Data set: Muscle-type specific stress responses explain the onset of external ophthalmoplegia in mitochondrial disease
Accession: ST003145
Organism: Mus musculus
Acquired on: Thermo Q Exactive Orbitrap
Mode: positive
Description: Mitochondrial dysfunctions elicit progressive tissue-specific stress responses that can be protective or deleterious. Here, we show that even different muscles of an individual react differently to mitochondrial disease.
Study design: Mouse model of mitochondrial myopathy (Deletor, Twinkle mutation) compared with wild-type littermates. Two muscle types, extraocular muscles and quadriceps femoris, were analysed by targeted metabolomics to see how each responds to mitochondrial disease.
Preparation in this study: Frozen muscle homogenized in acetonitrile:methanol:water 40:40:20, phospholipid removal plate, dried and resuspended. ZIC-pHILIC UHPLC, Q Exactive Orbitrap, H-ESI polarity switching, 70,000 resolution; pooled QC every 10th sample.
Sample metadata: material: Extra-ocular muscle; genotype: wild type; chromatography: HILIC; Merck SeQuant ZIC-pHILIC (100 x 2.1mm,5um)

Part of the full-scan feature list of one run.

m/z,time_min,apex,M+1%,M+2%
232.037,11.36,1.5e5,-,-
146.081,11.36,1.2e5,-,-
419.315,11.36,1.2e5,-,-
56.013,11.36,1.1e5,-,-
205.082,11.38,1.2e6,-,-
248.053,11.38,9.6e5,-,-
162.112,11.38,6.7e5,-,-
138.066,11.38,4.8e5,-,-
150.076,11.38,2.9e5,-,-
497.057,11.38,2.4e5,-,-
132.038,11.38,2.4e5,-,-
193.134,11.38,2.2e5,-,-
430.085,11.38,1.8e5,-,-
240.142,11.38,1.8e5,-,-
195.088,11.38,1.7e5,-,-
150.128,11.38,1.7e5,-,-
519.039,11.38,1.6e5,-,-
180.102,11.38,1.5e5,-,-
218.212,11.38,1.3e5,-,-
202.107,11.38,1.1e5,-,-
425.022,11.38,1.1e5,-,-
306.264,11.38,9.2e4,-,-
388.998,11.38,9.1e4,-,-
608.088,11.40,1.1e6,25,-
72.081,11.40,5.6e5,-,-
625.115,11.40,5.4e5,26,-
284.053,11.40,3.8e5,-,-
302.064,11.40,3.6e5,-,-
116.011,11.40,2.7e5,-,-
117.066,11.40,2.4e5,-,-
448.166,11.40,2.2e5,-,-
432.220,11.40,2.1e5,-,-
371.315,11.40,1.7e5,-,-
367.016,11.40,1.7e5,-,-
331.002,11.40,1.5e5,-,-
166.046,11.40,1.5e5,-,-
338.341,11.40,1.5e5,-,-
138.055,11.40,1.2e5,-,-
190.071,11.40,1.1e5,-,-
313.176,11.40,9.8e4,-,-
537.118,11.40,9.7e4,-,-
102.128,11.42,1.9e6,-,-
61.040,11.42,6.9e5,-,-
342.070,11.42,3.9e5,-,-
418.155,11.42,3.9e5,-,-
164.092,11.42,3.6e5,-,-
204.087,11.42,3.5e5,-,-
203.114,11.42,2.7e5,-,-
97.028,11.42,2.1e5,-,-
176.093,11.42,1.9e5,-,-
146.980,11.42,1.8e5,-,-
276.166,11.42,1.7e5,-,-
118.090,11.42,1.6e5,-,-
515.137,11.42,1.5e5,-,-
184.181,11.42,1.1e5,-,-
171.113,11.44,2.1e6,12,-
347.025,11.44,5.5e5,18,34
400.075,11.44,2.6e5,-,-
228.232,11.44,1.1e5,-,-
168.069,11.44,1.0e5,-,-
369.007,11.44,9.6e4,-,-
218.114,11.46,2.1e6,7,-
194.085,11.46,2.0e6,-,-
239.139,11.46,1.2e6,-,-
212.043,11.46,7.1e5,-,-
133.097,11.46,2.7e5,-,-
315.059,11.46,2.4e5,-,-
263.074,11.46,2.2e5,-,-
630.070,11.46,2.0e5,-,-
118.081,11.46,1.6e5,-,-
615.153,11.46,1.1e5,-,-
186.185,11.46,9.8e4,-,-
324.045,11.46,9.7e4,-,-
387.190,11.46,9.7e4,-,-
135.102,11.46,9.6e4,-,-
230.186,11.46,9.1e4,-,-
296.064,11.46,9.1e4,-,-
58.065,11.48,4.5e5,-,-
260.053,11.48,3.9e5,-,-
216.985,11.48,2.8e5,-,-
115.087,11.48,2.2e5,-,-
212.084,11.48,2.0e5,-,-
330.073,11.48,1.7e5,-,-
200.103,11.48,1.5e5,-,-
114.055,11.48,1.4e5,-,-
141.066,11.48,1.2e5,-,-
88.076,11.50,1.4e6,-,-
70.065,11.50,8.3e5,-,-
177.100,11.50,6.2e5,-,-
113.071,11.50,5.7e5,-,-
136.062,11.50,2.8e5,-,-
351.199,11.50,2.5e5,-,-
191.066,11.50,1.9e5,-,-
158.092,11.50,1.4e5,-,-
284.197,11.50,1.2e5,-,-
160.073,11.50,1.2e5,-,-
148.935,11.50,1.1e5,-,-
218.139,11.50,9.6e4,-,-
246.156,11.52,1.2e6,10,-
107.090,11.52,6.4e5,-,-
152.049,11.52,3.4e5,-,-
188.032,11.52,2.8e5,-,-
218.150,11.52,2.6e5,-,-
126.953,11.52,2.5e5,-,-
255.064,11.52,2.4e5,-,-
162.998,11.52,2.3e5,-,-
332.156,11.52,2.0e5,-,-
214.099,11.52,2.0e5,-,-
282.035,11.52,1.6e5,-,-
241.031,11.52,1.5e5,-,-
262.103,11.52,1.5e5,-,-
257.153,11.52,1.4e5,-,-
210.998,11.52,1.2e5,-,-
176.165,11.52,1.2e5,-,-
277.139,11.52,1.2e5,-,-
171.005,11.54,1.1e6,-,-
164.107,11.54,4.3e5,15,-
220.067,11.54,2.6e5,-,-
214.059,11.54,2.2e5,-,-
97.027,11.54,1.7e5,-,-
163.060,11.54,1.0e5,-,-
145.050,11.54,9.3e4,-,-
126.022,11.56,2.0e6,-,-
214.969,11.56,3.6e5,-,-
148.004,11.56,3.4e5,-,-
192.987,11.56,3.4e5,-,-
176.113,11.56,2.1e5,-,-
206.055,11.56,2.1e5,-,-
203.183,11.56,8.9e4,-,-
162.112,11.57,1.7e6,-,-
258.110,11.57,1.5e6,-,-
62.982,11.57,7.0e5,-,-
381.079,11.57,1.9e5,-,-
190.026,11.57,1.7e5,-,-
267.045,11.57,1.7e5,-,-
541.034,11.57,1.6e5,-,-
212.032,11.57,1.3e5,-,-
204.123,11.57,1.2e5,-,-
242.127,11.57,1.1e5,-,-
282.118,11.57,1.1e5,-,-
223.119,11.59,7.3e5,8,-
270.100,11.59,2.8e5,-,-
158.146,11.59,2.6e5,-,-
224.103,11.59,1.7e5,-,-
325.113,11.61,4.1e5,-,-
524.150,11.61,1.5e5,-,-
192.032,11.61,1.3e5,-,-
263.111,11.61,1.2e5,-,-
427.031,11.61,1.2e5,-,-
576.192,11.61,9.3e4,-,-
179.129,11.61,9.2e4,-,-
97.028,11.63,8.4e5,-,-
394.112,11.63,3.8e5,-,-
235.092,11.63,3.3e5,-,-
519.052,11.63,2.8e5,-,-
388.181,11.63,2.0e5,-,-
406.131,11.63,1.3e5,-,-
424.086,11.63,1.0e5,-,-
516.091,11.63,9.3e4,-,-
387.010,11.65,2.5e5,-,-
428.027,11.65,2.5e5,-,-
349.083,11.65,2.0e5,-,-
101.035,11.65,1.9e5,-,-
713.151,11.65,1.4e5,-,-
138.030,11.65,9.1e4,-,-
158.146,11.67,4.0e5,-,-
157.011,11.67,3.3e5,-,-
691.170,11.67,3.1e5,44,-
298.097,11.67,2.0e5,-,-
601.055,11.67,2.0e5,-,-
230.042,11.67,1.4e5,-,-
87.262,11.67,1.4e5,-,-
719.083,11.69,1.4e6,20,9
231.026,11.69,6.6e5,-,-
233.067,11.69,6.3e5,-,-
138.043,11.69,4.9e5,-,-
579.073,11.69,3.7e5,18,-
248.053,11.69,3.1e5,-,-
412.050,11.69,1.7e5,-,-
159.027,11.69,1.7e5,-,-
77.454,11.69,1.5e5,-,-
366.080,11.69,1.4e5,-,-
263.031,11.69,1.2e5,-,-
452.117,11.69,1.0e5,-,-
232.129,11.71,1.3e6,9,-
58.065,11.71,6.8e5,-,-
241.049,11.71,4.8e5,-,-
741.065,11.71,3.9e5,-,-
763.045,11.71,1.7e5,-,-
367.110,11.71,1.3e5,-,-
178.072,11.71,1.1e5,-,-
198.076,11.71,1.0e5,-,-
119.035,11.73,1.8e5,-,-
215.103,11.73,1.1e5,-,-
408.992,11.73,1.1e5,-,-
115.039,11.73,1.0e5,-,-
275.171,11.73,1.0e5,-,-
172.133,11.73,8.9e4,-,-
142.026,11.75,9.2e5,-,-
261.121,11.75,2.7e5,-,-
